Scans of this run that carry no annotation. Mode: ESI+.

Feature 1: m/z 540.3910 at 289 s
523.391  100
114.092  70
396.321  51
210.150  47
340.268  46
241.154  36
410.298  34
300.264  31
392.291  30
413.344  28
228.163  26
397.321  23
410.315  22
283.242  21
266.219  19
341.260  18
522.406  17
505.385  17

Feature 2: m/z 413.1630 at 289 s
114.092  100
251.126  79
210.154  48
210.144  35
268.716  31
213.205  26
148.127  25
100.112  23
155.131  23
227.184  22
199.181  19
309.253  18
349.200  18
196.170  16
349.214  14
211.160  14
143.085  12
268.213  12

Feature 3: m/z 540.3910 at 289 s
523.389  100
410.306  37
396.317  32
397.312  22
392.285  22
114.092  21
210.149  21
266.212  19
340.264  17
300.268  16
524.390  16
505.379  14
396.334  13
265.234  13
241.157  10
210.157  9
413.356  9
393.280  8

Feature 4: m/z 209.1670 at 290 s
127.123  100
100.075  15
111.044  11
83.085  7
55.054  5
84.959  4
93.070  4
168.084  4
111.052  3
55.061  3
82.069  3
67.054  2
182.161  2
128.130  2
91.053  2
82.064  2

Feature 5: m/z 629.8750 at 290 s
116.071  100
522.824  62
513.828  51
523.331  39
572.358  33
572.861  31
563.362  27
117.078  21
513.813  21
473.290  20
514.321  18
508.847  17
558.361  16
599.106  16
215.137  16
625.371  14
464.281  14
514.830  13

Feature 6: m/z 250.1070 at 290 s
206.093  100
193.090  88
205.092  85
207.109  72
208.115  65
133.070  63
133.063  59
149.024  57
206.103  49
217.088  48
235.096  41
130.075  37
116.058  31
234.095  31
147.082  28
188.130  28
179.077  27
192.075  27

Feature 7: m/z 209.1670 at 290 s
127.123  100
128.128  8
83.086  8
100.076  5
111.045  5
182.166  4
195.107  4
83.093  4
100.071  4
167.077  3
181.069  3
84.960  3
107.090  3
182.155  3
111.052  3
103.057  2
104.056  2
153.066  2

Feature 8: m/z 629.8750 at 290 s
116.072  100
522.828  75
599.110  70
572.364  62
523.332  49
572.865  36
563.851  35
513.819  35
558.368  33
563.351  31
514.321  29
464.295  28
215.144  27
572.347  24
523.314  24
70.068  21
549.853  20
625.348  20

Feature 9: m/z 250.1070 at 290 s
133.067  100
193.091  85
206.098  61
191.076  53
207.104  51
208.110  49
234.093  49
149.023  45
192.084  39
217.085  28
204.083  26
232.118  22
153.072  19
105.074  18
121.038  18
218.098  16
123.083  15
115.057  15

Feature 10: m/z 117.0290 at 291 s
89.039  100
90.047  40
91.054  19
91.062  3
77.040  3

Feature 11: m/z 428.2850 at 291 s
114.092  100
228.160  34
184.133  10
227.176  10
166.122  7
411.108  7
245.186  6
279.204  5
115.093  5
410.290  5
131.080  4
229.164  4
115.080  4
130.051  3
210.161  3
297.220  3
184.087  3
138.130  3

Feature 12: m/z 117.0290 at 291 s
89.039  100
90.046  38
91.054  12
77.038  5
91.060  4
63.023  3
65.040  2

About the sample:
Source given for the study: cover crops
Study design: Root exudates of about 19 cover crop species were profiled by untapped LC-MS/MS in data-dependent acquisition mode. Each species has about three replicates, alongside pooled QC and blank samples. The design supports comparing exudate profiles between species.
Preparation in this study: Root exudates analyzed by UPLC coupled to Xevo G2-XS Q-TOF mass spectrometer in fast DDA mode.
Material: root exudate
Data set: CoverCrop RootExudates LCMS/MS DDA
